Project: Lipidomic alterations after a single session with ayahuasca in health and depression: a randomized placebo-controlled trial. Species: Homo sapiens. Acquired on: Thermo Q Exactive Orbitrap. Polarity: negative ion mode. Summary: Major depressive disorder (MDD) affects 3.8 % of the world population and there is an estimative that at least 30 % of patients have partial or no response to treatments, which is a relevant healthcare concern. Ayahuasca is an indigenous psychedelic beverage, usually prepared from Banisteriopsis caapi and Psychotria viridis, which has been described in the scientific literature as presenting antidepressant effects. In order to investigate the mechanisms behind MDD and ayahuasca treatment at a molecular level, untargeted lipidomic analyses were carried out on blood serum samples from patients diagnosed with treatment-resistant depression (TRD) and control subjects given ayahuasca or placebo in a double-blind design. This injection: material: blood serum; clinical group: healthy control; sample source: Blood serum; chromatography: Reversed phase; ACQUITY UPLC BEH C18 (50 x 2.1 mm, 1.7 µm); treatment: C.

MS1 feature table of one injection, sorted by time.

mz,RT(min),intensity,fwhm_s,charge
141.0122,5.99,2.3e5,4,-
216.9889,5.99,1.3e5,29,-
412.8738,5.99,8.6e4,11,-
221.8003,5.99,7.9e4,13,-
217.0139,6.02,3.2e5,160,-
216.9198,6.02,1.4e5,5,-
145.0870,6.02,1.2e5,5,-
490.8730,6.02,8.5e4,63,-
316.9246,6.02,7.1e4,17,-
492.2463,6.03,8.1e4,13,-
345.1554,6.03,7.8e4,54,-
128.0047,6.03,7.1e4,10,-
171.0663,6.03,7.0e4,24,-
428.9149,6.04,8.0e4,68,-
423.3844,6.04,7.8e4,13,-
217.0883,6.05,1.4e5,46,-
176.9810,6.05,8.9e4,56,-
299.1497,6.05,8.1e4,15,-
149.0094,6.05,7.4e4,33,-
221.9993,6.06,9.7e4,58,-
364.9282,6.06,8.6e4,87,-
129.0194,6.06,7.6e4,13,-
371.1704,6.06,7.5e4,5,-
141.0248,6.08,9.3e4,10,-
141.0921,6.09,9.3e4,79,-
357.1918,6.09,8.4e4,25,-
301.0777,6.09,7.3e4,14,-
387.2026,6.10,8.9e4,44,-
480.3093,6.11,1.6e5,5,-
216.9888,6.13,1.4e5,10,-
451.8753,6.13,7.7e4,6,-
375.1661,6.13,7.2e4,35,-
141.0114,6.14,2.2e5,21,-
283.1916,6.14,8.2e4,77,-
343.1761,6.14,7.2e4,38,-
494.8274,6.14,7.0e4,10,-
146.9595,6.16,1.1e5,6,-
127.0765,6.16,7.3e4,27,-
141.0626,6.17,9.9e4,5,-
211.9313,6.17,8.4e4,24,-
217.1081,6.17,7.0e4,10,-
245.1031,6.19,9.2e4,15,-
604.3620,6.20,1.5e5,11,-
625.2377,6.20,7.0e4,7,-
689.5572,6.20,6.9e4,4,-
125.9002,6.21,1.2e5,7,-
469.8853,6.22,1.2e5,114,-
113.0244,6.22,7.3e4,18,-
259.1551,6.22,6.9e4,16,-
146.9598,6.24,1.3e5,13,-
356.9771,6.24,7.8e4,14,-
492.2469,6.25,7.7e4,9,-
224.0230,6.25,7.4e4,7,-
372.8655,6.26,1.1e5,27,-
141.0246,6.26,9.8e4,12,-
393.9048,6.27,1.2e5,99,-
243.1602,6.27,9.1e4,54,-
112.0016,6.27,8.1e4,47,-
572.8046,6.29,9.3e4,44,-
403.1967,6.29,7.3e4,15,-
442.9796,6.30,1.4e5,17,-
140.9128,6.30,1.2e5,12,-
300.0805,6.30,9.0e4,10,-
508.3562,6.30,8.3e4,7,-
818.5902,6.30,8.2e4,10,-
131.0615,6.30,7.7e4,20,-
127.8973,6.30,7.4e4,4,-
843.5943,6.30,7.3e4,5,-
189.0074,6.30,7.2e4,18,-
445.2434,6.30,6.9e4,26,-
538.9985,6.31,2.0e5,27,-
274.9622,6.31,8.6e4,78,-
213.1135,6.31,7.6e4,7,-
403.3064,6.32,3.5e5,6,1
285.2074,6.32,7.4e4,35,-
184.0980,6.32,7.1e4,29,-
190.8946,6.33,1.4e5,62,-
846.6146,6.33,9.1e4,7,-
290.1694,6.33,7.8e4,4,-
407.2651,6.33,7.7e4,52,-
216.9181,6.35,1.3e5,35,-
140.9717,6.35,1.3e5,10,-
125.9003,6.35,1.3e5,4,-
299.1497,6.35,9.4e4,13,-
319.0339,6.35,9.0e4,13,-
217.0206,6.35,8.4e4,38,-
117.0558,6.36,6.9e4,15,-
246.9942,6.37,9.6e4,35,-
255.9606,6.37,8.8e4,62,-
173.0454,6.37,8.3e4,36,-
279.9177,6.37,7.3e4,4,-
358.9511,6.37,7.1e4,13,-
431.2282,6.38,7.8e4,8,-
229.1442,6.41,8.1e4,41,-
141.0115,6.42,2.5e5,15,-
412.9504,6.42,7.8e4,75,-
301.0775,6.42,7.3e4,11,-
838.5604,6.43,1.1e5,29,-
233.9785,6.45,8.5e4,17,-
373.8975,6.46,1.9e5,71,-
442.8665,6.46,1.1e5,113,-
227.0924,6.46,6.9e4,17,-
237.9505,6.47,1.2e5,80,-
113.0609,6.47,7.7e4,36,-
146.9612,6.48,1.1e5,15,-
217.0902,6.48,1.0e5,13,-
451.8752,6.48,7.2e4,10,-
255.1237,6.49,8.0e4,24,-
225.7959,6.49,7.3e4,18,-
136.8631,6.51,1.1e5,8,-
259.1188,6.51,7.5e4,24,-
141.0114,6.52,2.4e5,24,-
216.9888,6.53,1.2e5,35,-
301.1655,6.53,8.5e4,13,-
192.1394,6.53,7.2e4,21,-
508.8133,6.54,7.4e4,4,-
209.0671,6.54,7.2e4,10,-
209.0044,6.56,9.9e4,41,-
176.9810,6.56,8.0e4,17,-
331.1763,6.56,8.0e4,41,-
171.0200,6.57,1.0e5,109,-
183.0330,6.57,8.8e4,24,-
131.0614,6.57,8.0e4,27,-
125.9001,6.58,1.0e5,7,-
352.9487,6.58,8.4e4,34,-
318.0368,6.59,9.8e4,13,-
136.0165,6.59,7.9e4,7,-
580.3623,6.61,1.3e5,10,-
146.9599,6.61,1.3e5,29,-
140.9735,6.61,1.1e5,7,-
299.1499,6.63,7.0e4,16,-
142.9098,6.64,9.2e4,87,-
543.2295,6.64,7.9e4,15,-
345.1555,6.65,8.8e4,32,-
301.0778,6.65,8.6e4,10,-
245.1030,6.65,7.7e4,16,-
311.2956,6.68,1.2e5,13,-
554.3464,6.68,7.3e4,5,-
140.9724,6.69,1.3e5,69,-
225.1133,6.69,1.0e5,39,-
412.8740,6.69,7.5e4,19,-
183.0047,6.69,7.2e4,16,-
371.8683,6.72,1.3e5,38,-
146.9599,6.72,1.2e5,14,-
149.0607,6.72,8.1e4,38,-
257.1031,6.72,7.7e4,36,-
391.3157,6.72,7.6e4,23,-
148.9701,6.73,2.8e5,118,-
141.0117,6.73,2.3e5,24,-
236.9531,6.73,1.2e5,71,-
125.9001,6.73,1.1e5,18,-
257.1397,6.73,9.1e4,33,-
418.9130,6.73,6.9e4,44,-
217.0869,6.74,1.3e5,20,-
129.0194,6.74,1.0e5,42,-
218.9632,6.74,8.7e4,54,-
334.8967,6.75,2.0e5,43,-
173.0454,6.75,7.6e4,21,-
189.0073,6.75,7.5e4,21,-
300.2626,6.75,7.1e4,13,-
221.8004,6.77,8.2e4,54,-
428.9149,6.78,7.6e4,10,-
111.0200,6.78,7.2e4,21,-
178.9632,6.79,9.6e4,144,-
259.1187,6.79,8.3e4,15,-
141.0613,6.80,1.3e5,37,-
385.9705,6.80,1.2e5,32,-
550.8399,6.80,8.2e4,11,-
469.3123,6.80,8.1e4,10,-
141.0244,6.83,1.2e5,42,-
146.9612,6.83,8.9e4,6,-
415.2335,6.83,8.9e4,42,-
230.0280,6.83,8.0e4,58,-
255.9605,6.83,7.2e4,14,-
313.2386,6.84,7.1e4,7,-
169.0170,6.85,8.2e4,23,-
216.9887,6.86,1.0e5,10,-
251.1481,6.86,7.5e4,17,-
301.1656,6.86,6.9e4,6,-
216.9186,6.88,1.3e5,36,-
431.2283,6.88,8.7e4,53,-
188.8976,6.89,2.2e5,112,-
197.9631,6.89,1.7e5,113,-
391.3152,6.89,8.5e4,4,-
175.0975,6.89,8.1e4,39,-
689.5573,6.89,7.5e4,6,-
389.0766,6.89,7.2e4,5,-
223.0280,6.89,7.1e4,13,-
333.1554,6.89,6.9e4,12,-
467.2862,6.90,1.5e5,13,-
347.8781,6.90,8.5e4,18,-
539.3460,6.90,7.2e4,9,-
271.1915,6.90,7.0e4,10,-
336.8938,6.91,1.2e5,94,-
125.0431,6.91,8.6e4,19,-
285.2072,6.91,8.6e4,51,-
319.0338,6.91,7.9e4,12,-
139.0230,6.91,7.3e4,14,-
361.0119,6.93,8.6e4,27,-
378.9848,6.93,8.2e4,19,-
245.1030,6.93,7.2e4,17,-
267.2331,6.95,7.7e4,24,-
508.8125,6.96,7.4e4,28,-
141.0114,6.98,2.4e5,29,-
276.9430,6.98,1.0e5,33,-
225.1133,6.98,8.3e4,19,-
614.9845,6.98,8.2e4,10,-
415.2334,6.98,8.1e4,16,-
530.3016,6.99,9.9e4,10,-
163.0401,6.99,9.9e4,91,-
480.3093,6.99,9.7e4,13,-
555.3028,6.99,8.5e4,7,-
424.8564,6.99,7.7e4,55,-
540.3290,7.01,2.0e5,8,-
289.9086,7.01,1.2e5,40,-
217.0895,7.01,1.1e5,21,-
591.2798,7.02,4.2e5,4,-
636.3493,7.02,3.5e5,10,1
520.2819,7.02,3.3e5,3,-
816.5763,7.02,2.9e5,3,-
689.5582,7.02,2.3e5,4,-
297.2800,7.02,2.0e5,12,-
216.9887,7.02,1.2e5,13,-
508.3567,7.02,1.1e5,32,-
470.2605,7.02,9.6e4,31,-
423.3846,7.02,9.5e4,13,-
301.1658,7.02,9.1e4,4,-
153.0920,7.02,8.7e4,7,-
445.2576,7.02,8.6e4,3,-
303.1450,7.02,7.7e4,34,-
522.2387,7.02,7.3e4,44,-
543.2296,7.02,7.1e4,6,-
568.2263,7.02,7.0e4,10,-
712.3355,7.04,8.6e4,9,-
241.1809,7.04,8.0e4,26,-
301.0776,7.04,7.4e4,41,-
330.9560,7.05,1.4e5,73,-
146.9729,7.05,1.1e5,6,-
139.0070,7.05,8.2e4,19,-
407.2828,7.06,7.2e4,10,-
147.0134,7.06,7.0e4,114,-
393.2779,7.07,3.5e5,7,-
356.9770,7.07,7.0e4,19,-
123.0563,7.09,9.0e4,5,-
157.0505,7.09,8.1e4,32,-
403.3064,7.10,1.3e5,9,-
395.2744,7.10,1.3e5,7,-
361.1869,7.10,7.3e4,28,-
157.9942,7.10,7.2e4,4,-
371.1703,7.10,7.1e4,15,-
451.8753,7.10,7.0e4,13,-
394.2811,7.11,8.7e4,7,-
141.0613,7.12,1.4e5,75,-
313.1652,7.12,9.1e4,84,-
194.9280,7.12,8.8e4,37,-
572.8051,7.12,7.8e4,7,-
216.9883,7.15,9.4e4,8,-
359.2080,7.16,8.1e4,4,-
216.9159,7.17,1.1e5,15,-
163.0400,7.17,9.0e4,56,-
364.9280,7.17,7.9e4,13,-
141.0118,7.20,2.2e5,19,-
279.9180,7.21,1.2e5,5,-
512.8384,7.21,7.9e4,24,-
415.2334,7.22,7.5e4,4,-
229.1078,7.22,7.3e4,16,-
625.2373,7.22,7.2e4,5,-
153.0922,7.22,7.1e4,6,-
412.8738,7.23,7.5e4,8,-
345.1555,7.23,7.4e4,33,-
614.9841,7.25,9.6e4,15,-
372.8657,7.25,9.5e4,23,-
213.1134,7.25,7.5e4,33,-
412.9504,7.26,7.4e4,10,-
389.1817,7.26,7.3e4,12,-
494.8274,7.26,7.2e4,10,-
225.7957,7.26,7.0e4,7,-
355.9778,7.27,3.9e5,117,-
146.9597,7.27,1.3e5,22,-
213.0156,7.28,8.4e4,10,-
175.0975,7.28,7.4e4,32,-
141.0626,7.30,1.2e5,10,-
451.8753,7.30,7.0e4,6,-
255.9607,7.31,7.5e4,9,-
347.8782,7.32,7.5e4,9,-
333.1554,7.32,7.0e4,4,-
131.0614,7.33,8.6e4,30,-
215.1651,7.33,6.9e4,20,-
331.1762,7.36,8.2e4,19,-
479.3230,7.36,7.9e4,13,-
165.0407,7.37,9.3e4,23,-
375.2933,7.37,8.9e4,16,-
433.9552,7.37,8.8e4,30,-
343.1756,7.37,8.2e4,8,-
301.0105,7.37,7.4e4,21,-
125.9001,7.39,1.6e5,4,-
141.0244,7.39,1.2e5,59,-
223.7982,7.39,1.1e5,16,-
125.0431,7.39,9.5e4,18,-
116.0798,7.39,7.9e4,30,-
217.0893,7.41,1.2e5,17,-
350.8499,7.41,8.9e4,9,-
256.9580,7.41,8.2e4,14,-
270.2522,7.41,7.6e4,24,-
142.0121,7.41,7.4e4,7,-
490.2500,7.42,3.1e5,12,-
689.5572,7.42,2.0e5,8,1
639.2640,7.42,1.3e5,7,-
140.9862,7.42,1.2e5,4,-
246.9943,7.42,1.0e5,22,-
169.0170,7.42,8.1e4,7,-
352.9486,7.42,7.5e4,20,-
126.9871,7.42,7.3e4,5,-
250.9815,7.43,4.4e5,122,-
513.3024,7.43,3.3e5,6,1
492.2466,7.43,1.5e5,6,-
271.1189,7.43,1.2e5,16,-
531.2838,7.43,1.1e5,9,-
542.3198,7.43,9.9e4,7,-
669.2958,7.43,9.3e4,3,-
542.2998,7.43,9.2e4,6,-
357.1919,7.43,8.8e4,61,-
183.0047,7.43,8.5e4,47,-
225.1134,7.43,8.2e4,18,-
215.1289,7.44,1.3e5,109,-
400.3061,7.44,1.2e5,6,-
327.1808,7.44,1.1e5,84,-
407.2652,7.44,1.0e5,46,-
241.1446,7.44,9.1e4,62,-
253.1445,7.44,8.2e4,56,-
251.1482,7.44,7.6e4,18,-
378.0583,7.44,7.5e4,18,-
257.2394,7.44,7.3e4,16,-
186.1135,7.46,1.6e5,6,-
217.0866,7.46,1.3e5,19,-
131.0713,7.46,1.1e5,40,-
104.3320,7.46,9.1e4,6,-
199.0527,7.46,7.6e4,3,-
344.9990,7.46,7.1e4,5,-
389.1819,7.46,7.0e4,15,-
591.2796,7.47,3.0e5,7,1
417.0946,7.47,1.8e5,7,-
445.2577,7.47,1.6e5,10,-
139.0070,7.47,1.2e5,13,-
311.2956,7.47,1.0e5,16,-
213.0153,7.47,9.9e4,9,-
431.0292,7.47,9.5e4,5,-
224.0233,7.47,8.9e4,12,-
327.2542,7.47,7.7e4,23,-
471.2812,7.48,3.1e5,10,-
141.0111,7.48,2.6e5,18,-
216.0044,7.48,1.4e5,16,-
216.9179,7.48,1.3e5,19,-
539.3459,7.48,9.5e4,9,-
568.2257,7.48,7.5e4,15,-
461.2389,7.48,7.3e4,8,-
252.9787,7.49,1.9e5,42,-
141.0627,7.49,1.0e5,7,-
261.1343,7.49,7.9e4,6,-
243.1601,7.51,9.5e4,76,-
145.0869,7.51,9.4e4,61,-
269.0131,7.51,9.2e4,13,-
298.2469,7.51,8.8e4,8,-
241.1807,7.51,8.4e4,6,-
316.9246,7.51,7.8e4,6,-
283.1552,7.51,7.6e4,7,-
345.1918,7.51,7.0e4,7,-
141.0115,7.52,2.5e5,30,-
259.1552,7.52,8.7e4,47,-
375.2020,7.52,8.0e4,7,-
134.8651,7.53,2.7e5,53,-
290.9060,7.53,9.2e4,59,-
343.1760,7.53,7.4e4,8,-
190.8946,7.54,9.3e4,25,-
221.9993,7.54,8.3e4,38,-
407.2650,7.54,8.2e4,9,-
226.1449,7.54,7.8e4,11,-
490.8730,7.54,7.1e4,44,-
125.9000,7.56,1.1e5,31,-
408.8698,7.56,9.1e4,39,-
142.0121,7.56,8.4e4,20,-
789.6123,7.56,8.0e4,7,-
434.9319,7.57,9.5e4,15,-
209.9690,7.58,3.9e5,33,-
140.9724,7.58,1.3e5,42,-
209.0043,7.58,1.0e5,52,-
330.9469,7.58,9.7e4,20,-
357.1919,7.58,9.5e4,4,-
149.0607,7.58,8.7e4,9,-
142.9098,7.58,8.2e4,10,-
229.0447,7.58,8.0e4,18,-
111.0200,7.58,7.7e4,16,-
192.1393,7.58,7.3e4,13,-
614.9843,7.58,7.0e4,9,-
356.9767,7.59,7.4e4,11,-
127.9965,7.59,7.3e4,9,-
229.1078,7.59,7.1e4,10,-
216.9889,7.60,1.2e5,27,-
336.8938,7.60,7.8e4,13,-
157.9942,7.60,7.5e4,14,-
